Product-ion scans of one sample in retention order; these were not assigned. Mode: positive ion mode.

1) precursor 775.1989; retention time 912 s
strong (>30%): 461.1008 775.2028
medium (5-30%): 613.1456 623.1550 462.1012 614.1501 463.1092 615.1675 460.8794 461.2206 526.3859 491.1021 277.1362 624.1584 678.3643 438.2925 560.1360
weak (<5%): 154.0599

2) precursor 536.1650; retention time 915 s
strong (>30%): 342.0882
medium (5-30%): 373.1025 374.1164 343.0887 358.0846 375.1260 325.0851 189.0204 329.0778 127.0398 142.9803
weak (<5%): 459.9889 198.9610 489.7503 319.0978 344.0930 359.0864

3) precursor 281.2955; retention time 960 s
strong (>30%): 281.2959
medium (5-30%): 97.0758 84.0677 111.1128 167.1537 166.9156 85.0745 201.0503 214.1347 181.1692 90.9458 188.9847 195.9580 104.0257

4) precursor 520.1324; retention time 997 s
strong (>30%): 358.0852 359.0877
medium (5-30%): 330.0814 241.0844 193.0170 344.0016 300.0718 331.0952 359.1298 357.0773 201.0985 105.0716 380.9980 411.0260 502.7284 497.0295 317.0762 329.0807

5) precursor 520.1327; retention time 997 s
strong (>30%): 358.0836
medium (5-30%): 359.0930 357.0776 300.0795 137.0257 303.1494 329.0811 328.0676 85.0264 130.9769 316.0727 358.0465
weak (<5%): 364.2954

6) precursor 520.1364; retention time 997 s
strong (>30%): 358.0854
medium (5-30%): 359.0935 330.0882 357.0760 300.0760 324.1669 329.0796 123.0843 328.0710 430.0486 489.0859 345.0741
weak (<5%): 245.1377 409.2546 313.7733 502.3484 381.1269 301.0842

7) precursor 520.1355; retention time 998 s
strong (>30%): 358.0819 329.0799
medium (5-30%): 359.0854 330.0869 328.0725 300.0964 357.0728 147.0520
weak (<5%): 113.1071 358.1311 324.7061 331.0992 341.0414 496.7785 360.0873 145.0972 194.0269 377.0243

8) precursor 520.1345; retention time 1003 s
strong (>30%): 358.0840
medium (5-30%): 359.0867 329.0804 330.0857
weak (<5%): 357.0753 300.0782 360.0859 331.0909 358.0388

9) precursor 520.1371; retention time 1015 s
strong (>30%): 358.0829 329.0794
medium (5-30%): 359.0878 184.0729 300.0762 357.0773 185.0778 328.0727 279.2335 182.0873 331.0944 338.9564
weak (<5%): 329.0155 359.4297 360.0825 362.3633

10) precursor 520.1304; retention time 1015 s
strong (>30%): 358.0812
medium (5-30%): 359.0871 313.0865 329.0793 145.0503 328.0728 329.1350 119.0164 330.0867 459.5332 283.9656 303.2496 287.0643 357.0747 360.0946 405.9042
weak (<5%): 190.1791 508.7725

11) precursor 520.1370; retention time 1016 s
strong (>30%): 358.0841 359.0882
medium (5-30%): 330.0798 357.0768 329.0787 300.0773 163.0397 261.2361 87.0419 185.0582 284.0780 419.0861 241.1840
weak (<5%): 415.7343 127.0386 501.2828

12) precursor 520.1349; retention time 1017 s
strong (>30%): 358.0833
medium (5-30%): 329.0767 359.0815 109.0209 184.0707 130.0475 357.0816 383.0893
weak (<5%): 403.8403 453.0876 491.1135

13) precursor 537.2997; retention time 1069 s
strong (>30%): 537.3066
medium (5-30%): 455.6655 513.5651 148.0332 389.0215 425.1122 189.0324 310.9608 521.2827 406.9577
weak (<5%): 535.0828

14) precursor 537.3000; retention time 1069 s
strong (>30%): 537.3033
medium (5-30%): 184.0489 203.0538 273.1293 447.2260 521.2689 257.9843

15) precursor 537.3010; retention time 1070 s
strong (>30%): 537.3049
medium (5-30%): 358.0207 395.2301 507.5376 376.8711 69.0017 189.1429 243.0439
weak (<5%): 376.1617 131.9995 133.9739

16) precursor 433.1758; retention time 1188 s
strong (>30%): 119.0850
medium (5-30%): 206.1286 289.1667 57.0684 392.9897 164.1163 156.9731 151.0742
weak (<5%): 351.8143 78.0464 168.0712 431.3426 265.0829

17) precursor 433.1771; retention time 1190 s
strong (>30%): 119.0861
medium (5-30%): 91.0526 111.1151 45.0335 372.1964 105.0347 109.0441 151.0894 170.0269 431.3441 398.2670 137.0620
weak (<5%): 200.1593 306.8439

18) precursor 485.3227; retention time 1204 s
strong (>30%): 485.3258 187.0376
medium (5-30%): 321.2736 322.2755 163.9895 320.7272 186.8114
weak (<5%): 467.3108 386.9521

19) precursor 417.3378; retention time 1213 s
strong (>30%): 137.0601
medium (5-30%): 149.0232 177.0890 137.0774 57.0697 163.0772 138.0634 186.8858 191.1038 178.0954 163.1152 118.9705 123.9827 179.1752 254.9448 120.0872 176.0849 304.2420

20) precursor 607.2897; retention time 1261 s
strong (>30%): 607.2932 547.2720
medium (5-30%): 548.2814 461.2288 462.2436 488.2553 505.2329 460.2255 549.2759 433.2450 446.2071 520.2472
weak (<5%): 518.2476 431.1846 508.2507 579.2938 538.2321 448.2162

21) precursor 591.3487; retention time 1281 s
strong (>30%): 166.0620 448.3542
medium (5-30%): 133.0477 180.0779 449.3568 123.1178 431.2957 450.3577 299.2004 167.0850 203.1387 384.3066 447.3421 558.1002 529.6358 133.0845 167.0671 589.4407

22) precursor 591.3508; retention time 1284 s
strong (>30%): 166.0629 448.3542
medium (5-30%): 167.0681 447.3410 591.3448 449.3554 97.1015 167.0971 275.1348 151.0791 95.0876 165.9881 449.3234 291.2258 150.1705 154.0617 430.3452 247.2010

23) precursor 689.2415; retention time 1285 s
strong (>30%): 629.2240 630.2323
medium (5-30%): 631.2253 689.2343 602.2281 527.1520 615.2072 632.2308 585.2325 45.0324 325.1090 604.2352 483.1505 485.1561 600.1340 482.1669 436.1094 546.1641

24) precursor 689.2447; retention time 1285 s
strong (>30%): 629.2271 527.1539
medium (5-30%): 630.2258 689.2383 602.2459 574.2194 516.2027 528.1544 186.9827 631.2193 545.2363 543.2245 615.1992 538.1942 529.1577 487.1879 540.1620 566.2989

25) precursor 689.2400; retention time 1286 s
strong (>30%): 629.2300 631.2267 630.2361 689.2448
medium (5-30%): 602.2346 616.2176 543.2284 614.1993 539.1968 483.1739 516.1984 615.2061 570.2162 604.2251 617.2090 484.1597 429.1865 481.0726

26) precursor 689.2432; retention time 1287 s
strong (>30%): 629.2253 631.2257 689.2446 630.2299
medium (5-30%): 527.1613 602.2335 603.2389 543.2153 632.2306 529.1628 528.1677 573.2215 615.2086 511.1952 604.2518 571.2158 662.0793 530.1971

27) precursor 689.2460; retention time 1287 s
strong (>30%): 629.2299 689.2488 631.2213 630.2294 602.2427
medium (5-30%): 601.2297 571.2137 615.2027 527.1596 572.2252 483.1740 603.2425 545.2339 45.0349 528.1739 516.2439 614.2047 516.2013

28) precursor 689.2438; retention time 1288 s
strong (>30%): 629.2251 630.2314 631.2308
medium (5-30%): 689.2491 527.1594 602.2429 615.2036 528.1612 601.2335 572.2255 571.2136 632.2351 505.2153 529.1602 604.2370 604.2059 487.2027 45.0344

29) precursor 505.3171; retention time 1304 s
strong (>30%): 177.0542
medium (5-30%): 145.0282 178.0566 97.0667 221.1416 118.0384 209.1319 505.3199 171.1022 253.1021 273.1664 314.0198 83.0852 345.0766 491.1797 237.2205 122.0915
weak (<5%): 259.1031

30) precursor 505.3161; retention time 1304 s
strong (>30%): 177.0543 145.0279
medium (5-30%): 69.0696 178.0583 451.8282 149.0667 117.0337 322.0906 345.1100 313.0795 489.4342 183.0918
weak (<5%): 178.0136

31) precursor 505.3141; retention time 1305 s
strong (>30%): 177.0540
medium (5-30%): 145.0259 178.0555 148.9924 178.1177 83.0851 128.9828 265.9766 173.0919 168.0910 89.0580 89.0220 283.1119 345.0746 157.0406 474.2282 503.1376 219.1220

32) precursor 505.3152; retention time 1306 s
strong (>30%): 177.0547 145.0283
medium (5-30%): 505.3203 73.0279 81.0752 83.0878 200.0576 117.0317 165.0554 103.0526 149.0622 195.0686 57.0688
weak (<5%): 107.1015

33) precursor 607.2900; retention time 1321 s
strong (>30%): 607.2929 547.2712
medium (5-30%): 548.2757 461.2362 460.2268 579.2863 549.2767 447.2063 519.2775 433.2350
weak (<5%): 519.2420 446.2093 382.8890 414.2156 520.2745 439.4346 473.1949 488.2548

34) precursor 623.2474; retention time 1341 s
strong (>30%): 623.2545 545.2248
medium (5-30%): 517.2241 605.2389 499.2119 573.2126 491.2045 546.2239 463.2090 518.2276 489.2194 563.2328 529.2184 486.2137 490.2145 527.2088 507.2392 474.2169

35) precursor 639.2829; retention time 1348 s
strong (>30%): 639.2784 597.2764 537.2478 569.2765
medium (5-30%): 509.2475 565.2492 598.2673 505.1979 492.2114 302.1035 566.2496 541.2839 442.1978 510.2649 539.2618 491.2075 404.1977 571.2809

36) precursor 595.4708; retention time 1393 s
strong (>30%): 595.4743
medium (5-30%): 185.1310 243.1737 121.0985 107.0848 95.0864 249.2206 112.9990 81.0683 133.1022 304.1759 187.1532 113.1192 135.1179 327.2013 299.2018 146.0700 297.1801

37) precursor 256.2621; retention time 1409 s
strong (>30%): 256.2643
medium (5-30%): 133.0987 177.0637 57.0693 214.0529 100.0817 88.0768 141.0679 121.0981 106.8764 119.0865 147.1152 93.0721 158.1480 173.1289 117.9571 204.9836 123.9632

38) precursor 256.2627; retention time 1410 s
strong (>30%): 256.2654
medium (5-30%): 173.1352 85.1007 105.0708 155.0844 53.0386 79.0570 170.1070 102.0922 121.1047 93.0802 107.0839 185.1310 57.0767 239.1541 100.0772 117.0753 175.1455

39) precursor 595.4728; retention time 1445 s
strong (>30%): 595.4773
medium (5-30%): 145.1001 171.1147 105.0692 173.1331 91.0550 95.0850 122.0814 187.1983 147.1196 156.0077 201.1687 97.0625 79.0538 107.0852 245.2296 173.0995 213.1596

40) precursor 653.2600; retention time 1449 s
strong (>30%): 653.2657
medium (5-30%): 566.2532 435.2172 517.2252 480.2152 549.2548 550.2582 479.2138 521.2498 593.2280 505.1865 522.2543 635.2454 465.1932 466.1951 489.1786 506.2039 440.2027

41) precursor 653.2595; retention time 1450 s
strong (>30%): 653.2657 566.2486 518.2244 549.2498
medium (5-30%): 517.2207 575.2286 576.2347 593.2397 463.2110 466.1907 506.2012 479.2054 480.2125 607.2599 635.2556 520.1982 567.2552 434.2060

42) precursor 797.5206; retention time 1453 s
strong (>30%): 797.5240 519.2927
medium (5-30%): 520.2922 337.2776 105.0704 261.2211 73.0265 335.2579 686.5040 521.2911 243.2131 262.2251 177.1259 173.1369 270.2363 497.2787 97.0263 335.1850

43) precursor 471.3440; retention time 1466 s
strong (>30%): 471.3482
medium (5-30%): 469.3181 167.1457 93.0729 305.1363 118.9950 199.0843 227.1992 377.2875 391.3395 397.3433 377.1983 427.3239
weak (<5%): 187.0384 283.1736 95.0705 217.1911 225.1144

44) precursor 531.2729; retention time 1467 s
strong (>30%): 119.0854
medium (5-30%): 120.0889 133.0656 531.2759
weak (<5%): 91.0527 307.1211 235.1478 104.0623 135.0812 279.1167 159.1136

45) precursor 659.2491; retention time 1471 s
strong (>30%): 659.2468
medium (5-30%): 599.2339 627.2226 582.2202 71.0849 467.1934 525.2612 99.0799 319.2505 540.1775 237.0567 641.2402 619.2234 51.0040 553.2094 552.2012 476.7835 600.2303

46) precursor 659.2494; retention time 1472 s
strong (>30%): 659.2546
medium (5-30%): 600.2480 599.2173 184.0388 627.2069 628.2371 137.1308 133.0874 600.2155 402.2752 496.2497 641.2240 345.2162 615.2660 629.2344 623.2401 625.4540 553.2126

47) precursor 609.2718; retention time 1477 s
strong (>30%): 609.2711
medium (5-30%): 591.2556 521.2426 593.2665 504.2493 518.2379 531.2333 105.0676 539.3781 91.0532 448.1885 485.2383 592.2607 191.1110 199.1307 199.0939 475.2143 516.2430

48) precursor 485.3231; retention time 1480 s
strong (>30%): 485.3254 203.0308
medium (5-30%): 305.2852 45.0343 91.0371 483.2948 134.0937 188.0416 204.0582 190.9842 127.1100 403.9459 220.9792 259.2045 210.9945 213.1715 342.8828 381.0205

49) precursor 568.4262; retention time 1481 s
strong (>30%): 568.4323 183.1151 109.1021 119.0848 135.1157 175.1479 407.2173 145.1017 107.0849 129.0691 111.0782 133.1008 476.3628 437.1938 169.1046 143.0874 406.2085
medium (5-30%): 130.0757

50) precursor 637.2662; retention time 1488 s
strong (>30%): 559.2314 637.2679 619.2657
medium (5-30%): 560.2393 517.2314 587.2320 473.2001 588.2352 561.2527 549.2617 490.2193 393.0869 620.2536 489.2230 111.0732 528.2118 514.1974 369.7254

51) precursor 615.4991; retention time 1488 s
strong (>30%): 615.4999
medium (5-30%): 95.0847 83.0845 149.1311 133.0991 204.1465 135.1138 209.1551 67.0680 613.4786 213.1282 333.2466 97.1030 516.2412 131.0862 191.1827 89.0596 523.3576

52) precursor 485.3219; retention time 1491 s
strong (>30%): 485.3257 203.0325
medium (5-30%): 204.0361 202.7643 129.0599 483.2857 183.1359 202.9076
weak (<5%): 283.1830 306.2797 82.9291 159.1213 271.1116 124.9713 187.0181 206.0971 396.2650 107.0905

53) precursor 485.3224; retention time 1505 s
strong (>30%): 485.3252 203.0322
medium (5-30%): 305.2808 89.0603 283.1750 204.0293
weak (<5%): 122.0971 305.1473 183.1384 191.1064 433.1753 221.0546 483.3773 195.1722 356.6852 215.0370 90.0617 427.3474

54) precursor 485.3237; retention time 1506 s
strong (>30%): 485.3260 203.0310
medium (5-30%): 259.8811 125.9754 107.0562 305.2781 221.0384 306.2851 123.1145 161.0209 225.9198 283.1677
weak (<5%): 151.0725 306.0706 483.3901 176.9935 219.0748 460.8029

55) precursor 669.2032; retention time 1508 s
strong (>30%): 609.1807 523.1301 611.1808 522.1373
medium (5-30%): 521.1322 610.1912 612.1874 497.1374 525.1263 524.1342 495.1623 509.1162 521.2590 567.1454 568.0134 129.0717 508.1249 535.1509

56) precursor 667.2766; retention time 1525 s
strong (>30%): 667.2791 580.2692 493.2245
medium (5-30%): 565.2464 575.2324 581.2691 521.2498 607.2601 579.2611 428.1592 566.2540 494.2252 522.2584 551.2422 549.2428 561.2518 608.2610 577.2379

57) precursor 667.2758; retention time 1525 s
strong (>30%): 667.2768 580.2698 581.2739
medium (5-30%): 607.2594 579.2643 493.2222 565.2462 608.2556 575.2306 576.2451 494.2366 566.2431 516.2184 428.1562 462.2322 507.2359 551.2663 522.2675

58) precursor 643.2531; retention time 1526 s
strong (>30%): 643.2557
medium (5-30%): 135.1176 164.0401 491.2072 599.2665 167.0347 595.2598 599.3022 113.1063 585.2355 291.1967 550.3880 481.3295 133.1001 137.0687 512.2245 87.0478 458.2025

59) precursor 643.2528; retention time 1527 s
strong (>30%): 643.2507
medium (5-30%): 51.9486 365.2209 417.3443 111.0783 161.1304 83.0858 391.2880 89.0581 558.7311 625.2728 225.1332 459.2924 337.2568 437.1887 507.2838 494.2429 477.2183

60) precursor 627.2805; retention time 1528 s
strong (>30%): 627.2894 585.2706
medium (5-30%): 440.2181 497.2517 498.2653 497.2293 541.2771 499.2633 583.2947 586.2835 477.2070 625.2719 625.4421 412.2354 570.2477 410.1584 587.2762 492.2560

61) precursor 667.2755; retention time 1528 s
strong (>30%): 667.2762 580.2720
medium (5-30%): 581.2719 493.2232 607.2567 579.2600 565.2452 575.2253 521.2551 635.2524 494.2281 576.2358 516.2137 551.2639 582.2700 566.2500 608.2588 547.2353

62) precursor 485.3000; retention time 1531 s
strong (>30%): 485.3037
medium (5-30%): 89.0590 161.0653 197.0216 358.1577 138.9950 167.0079 184.0559 203.0112 250.9977
weak (<5%): 174.0907 285.1855 332.1519 373.1913 289.0972 313.2718 177.1148 203.1792

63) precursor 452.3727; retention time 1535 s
strong (>30%): 167.0700 168.0736
medium (5-30%): 169.0753
weak (<5%): 139.0737 150.0623 450.3681 149.0589 140.0784 93.0689 83.0842 69.0699

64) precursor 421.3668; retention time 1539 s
strong (>30%): 421.3686
medium (5-30%): 93.0689 150.0265 175.1453 45.0336 143.0856 177.1660 137.1350 149.0212 70.0738 85.1006 95.0855 79.9833 71.0857 125.0054 104.0615 151.1097 78.9625

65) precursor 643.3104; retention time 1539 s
strong (>30%): 643.3179 567.3000 599.3263
medium (5-30%): 511.2711 600.3340 584.2971 525.2913 465.2306 480.2497 611.2928 421.2356 507.2843 568.3093 479.2396 569.3026 508.2735 512.2852 510.2669

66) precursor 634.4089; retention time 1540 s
strong (>30%): 336.1255 634.4105
medium (5-30%): 200.0682 616.4022 337.1274 339.1305 599.3853 617.4042 143.1038 159.9657 151.0769 291.1115 292.7451 161.0818 164.0720 147.1204 166.0871 336.1759

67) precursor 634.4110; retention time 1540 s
strong (>30%): 336.1243 634.4186 616.3975
medium (5-30%): 337.1279 201.0729 617.4172 632.4001 335.1116 174.0594 161.0095 257.1576 137.0608 164.0688 200.0690 309.1176 198.0576 71.0856 308.1249

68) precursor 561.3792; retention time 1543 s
strong (>30%): 177.0547 113.1069
medium (5-30%): 561.3792 145.0279 178.0570 114.1104 146.0302 117.0363
weak (<5%): 176.9883 83.0847 55.0576 114.1267 149.0578 84.0794 121.1022 542.4655 189.0581 114.0700

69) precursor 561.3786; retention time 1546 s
strong (>30%): 177.0544
medium (5-30%): 113.1069 145.0290 561.3790 178.0584
weak (<5%): 117.0340 146.0310 149.0584 114.1121 60.0446 177.1001 97.1012

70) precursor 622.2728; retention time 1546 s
strong (>30%): 561.2505 137.0598 562.2516 622.2750
medium (5-30%): 533.2540 475.2121 447.2164 593.2758 277.1801 501.2249 448.2188 594.2609 474.2069 487.2086 563.2563 506.2412 489.2243 445.1917

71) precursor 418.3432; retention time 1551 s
strong (>30%): 137.0594 177.0913
medium (5-30%): 191.1057 163.0748 149.0229 418.3455 109.0645 401.3414 151.0741 138.0625
weak (<5%): 121.0649 71.0854 57.0701 111.1174 135.0798 149.0966 177.1177 93.0696

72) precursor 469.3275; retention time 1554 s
strong (>30%): 187.0369 469.3300
medium (5-30%): 188.0409
weak (<5%): 205.0466 109.1017

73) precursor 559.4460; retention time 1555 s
strong (>30%): 113.1072
medium (5-30%): 177.0546 114.1092 145.0290
weak (<5%): 93.0670 89.0400 137.1313 193.0479 105.9027 85.1035 115.1151 149.1301

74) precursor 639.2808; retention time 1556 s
strong (>30%): 622.2789 420.2330 639.2842 623.2806 475.2143 477.2320 521.2162 449.2350 478.2349 503.2392 595.2872 465.2285
medium (5-30%): 462.2056 536.2429 535.2601 476.2200 621.2724 552.2684

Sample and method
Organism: Nepenthes x ventrata
Acquired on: Bruker Daltonics maXis series
Study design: Leaf blades and pitcher tissue of the carnivorous hybrid Nepenthes x ventrata were compared by untargeted LC-MS metabolomics. Pitchers were either fed Drosophila melanogaster for 72 h or left unfed, and polar and non-polar extracts were analysed.
Treatment: untreated (no prey)
Material: leaf blade
Method: concentrated injection, positive mode
Extract: polar (methanol buffer)
Time: 72 h
Title: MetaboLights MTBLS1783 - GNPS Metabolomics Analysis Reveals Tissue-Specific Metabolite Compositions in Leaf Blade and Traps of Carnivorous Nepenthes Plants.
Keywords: GNPS Metabolomics MetaboLights
